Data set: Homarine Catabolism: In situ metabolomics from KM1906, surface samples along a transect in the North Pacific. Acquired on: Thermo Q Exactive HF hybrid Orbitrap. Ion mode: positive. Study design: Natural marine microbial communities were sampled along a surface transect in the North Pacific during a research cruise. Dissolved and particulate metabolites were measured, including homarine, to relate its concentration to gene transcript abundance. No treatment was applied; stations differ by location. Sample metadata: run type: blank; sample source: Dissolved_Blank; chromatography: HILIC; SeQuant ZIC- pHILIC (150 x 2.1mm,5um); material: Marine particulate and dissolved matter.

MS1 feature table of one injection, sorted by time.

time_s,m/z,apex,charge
912,364.867,1.5e4,-
914,279.903,1.8e4,-
914,209.154,1.6e4,-
914,82.053,1.5e4,-
915,86.097,2.2e4,-
915,97.051,2.0e4,-
915,106.066,1.7e4,-
915,169.086,1.5e4,-
915,129.091,1.5e4,-
916,137.057,2.0e4,-
916,294.972,1.8e4,-
916,159.022,1.7e4,-
916,155.118,1.4e4,-
917,70.041,1.6e4,-
917,360.181,1.4e4,-
918,85.051,3.1e4,-
918,73.040,1.8e4,-
919,107.967,2.1e4,-
920,122.060,1.7e4,-
920,242.907,1.6e4,-
920,261.143,1.6e4,-
920,484.871,1.6e4,-
920,130.065,1.4e4,-
921,313.996,4.0e4,-
921,556.843,1.8e4,-
921,369.135,1.7e4,-
921,108.056,1.7e4,-
921,537.166,1.4e4,-
921,195.088,1.4e4,-
921,156.077,1.4e4,-
921,436.342,1.4e4,-
921,316.188,1.4e4,-
922,230.248,1.8e4,-
922,108.045,1.5e4,-
922,416.862,1.5e4,-
922,620.781,1.5e4,-
923,75.094,1.5e4,-
923,478.866,5.9e4,-
923,357.098,1.8e4,-
923,289.248,1.6e4,-
923,274.894,1.6e4,-
923,232.114,1.5e4,-
923,162.984,1.5e4,-
924,469.938,6.3e4,-
924,578.868,2.4e4,-
924,98.061,1.8e4,-
924,547.916,1.8e4,-
924,123.081,1.6e4,-
924,186.149,1.6e4,-
925,140.959,4.7e4,-
925,182.027,1.5e4,-
925,252.046,1.4e4,-
925,581.842,1.4e4,-
926,179.064,1.9e4,-
927,227.265,1.6e4,-
927,506.853,1.5e4,-
927,423.869,1.4e4,-
928,212.212,1.6e4,-
929,112.095,1.5e4,-
930,170.118,1.4e4,-
931,77.039,3.7e4,-
931,130.061,1.5e4,-
931,111.117,1.4e4,-
932,166.064,1.9e4,-
932,334.090,1.8e4,-
932,212.165,1.8e4,-
933,470.938,1.8e4,-
933,124.041,1.7e4,-
933,215.164,1.5e4,-
934,95.024,6.7e4,-
934,476.891,1.9e4,-
934,656.845,1.8e4,-
934,101.035,1.5e4,-
934,101.079,1.4e4,-
935,364.867,1.6e4,-
935,116.082,1.6e4,-
936,502.881,2.3e4,-
936,284.295,1.6e4,-
937,157.122,1.4e4,-
937,111.039,1.4e4,-
938,100.051,1.5e4,-
939,229.199,1.5e4,-
939,289.248,1.4e4,-
940,124.041,1.6e4,-
940,241.059,1.6e4,-
940,138.091,1.4e4,-
943,596.878,2.3e4,-
943,444.895,2.1e4,-
943,352.909,1.5e4,-
943,136.076,1.5e4,-
944,397.916,4.7e4,-
944,153.127,1.4e4,-
945,399.891,7.1e4,-
945,404.859,2.0e4,-
945,213.279,1.4e4,-
946,126.091,1.5e4,-
947,393.958,2.2e4,-
947,340.348,1.7e4,-
947,241.059,1.5e4,-
947,101.108,1.5e4,-
948,158.118,1.4e4,-
949,392.960,4.2e4,-
949,518.901,2.5e4,-
949,591.923,1.7e4,-
949,128.082,1.6e4,-
950,552.871,3.0e4,-
950,93.045,2.2e4,-
950,678.827,1.4e4,-
951,124.041,1.9e4,-
951,88.087,1.5e4,-
951,66.035,1.5e4,-
952,113.046,1.9e4,-
952,106.066,1.8e4,-
952,513.946,1.6e4,-
952,674.856,1.4e4,-
953,85.051,4.1e4,-
953,113.060,2.4e4,-
953,97.051,1.9e4,-
954,69.045,3.2e4,-
954,70.041,1.9e4,-
954,500.890,2.5e4,-
954,242.907,1.7e4,-
954,477.869,1.7e4,-
955,144.081,2.0e4,-
955,107.061,1.7e4,-
956,121.101,1.7e4,-
957,304.900,4.2e4,-
957,129.091,1.7e4,-
957,158.118,1.7e4,-
957,115.087,1.5e4,-
957,84.045,1.5e4,-
957,84.081,1.5e4,-
957,560.814,1.5e4,-
957,72.045,1.4e4,-
957,208.127,1.4e4,-
958,522.872,2.7e4,-
958,99.067,2.4e4,-
958,354.099,2.0e4,-
958,462.147,1.7e4,-
958,162.984,1.6e4,-
959,435.951,2.1e4,-
959,213.077,1.8e4,-
959,172.097,1.7e4,-
960,227.201,1.4e4,-
961,135.067,1.6e4,-
962,133.097,4.1e4,-
962,380.896,1.4e4,-
963,379.902,1.5e4,-
963,202.933,1.4e4,-
964,61.048,1.5e4,-
965,313.983,4.3e4,-
965,185.154,1.7e4,-
965,423.869,1.4e4,-
966,503.864,1.5e4,-
966,556.843,1.4e4,-
967,77.039,3.9e4,-
967,475.893,3.2e4,-
967,101.108,1.4e4,-
968,390.964,3.7e4,-
968,179.064,1.7e4,-
970,227.258,1.4e4,-
971,364.867,1.7e4,-
972,128.082,1.6e4,-
973,184.889,3.7e4,-
973,75.094,1.5e4,-
976,462.147,1.7e4,-
976,262.866,1.7e4,-
977,456.883,2.9e4,-
977,229.199,1.5e4,-
978,105.070,1.4e4,-
979,678.827,1.5e4,-
979,203.934,1.4e4,-
979,517.904,1.4e4,-
980,398.913,3.0e4,-
980,130.061,1.8e4,-
980,123.081,1.5e4,-
982,162.907,4.9e4,-
982,139.988,1.6e4,-
983,240.884,2.6e4,-
983,600.849,2.4e4,-
983,582.839,2.4e4,-
983,166.064,1.9e4,-
983,416.862,1.5e4,-
983,379.903,1.5e4,-
984,195.122,1.8e4,-
984,104.107,1.4e4,-
984,157.122,1.4e4,-
984,227.201,1.6e4,-
984,66.035,1.5e4,-
984,94.046,1.4e4,-
986,202.144,1.5e4,-
987,202.180,1.4e4,-
988,124.040,1.8e4,-
989,200.201,1.5e4,-
990,395.920,5.1e4,-
990,468.942,1.8e4,-
990,460.854,1.6e4,-
991,266.915,1.7e4,-
993,88.087,1.5e4,-
993,202.933,1.5e4,-
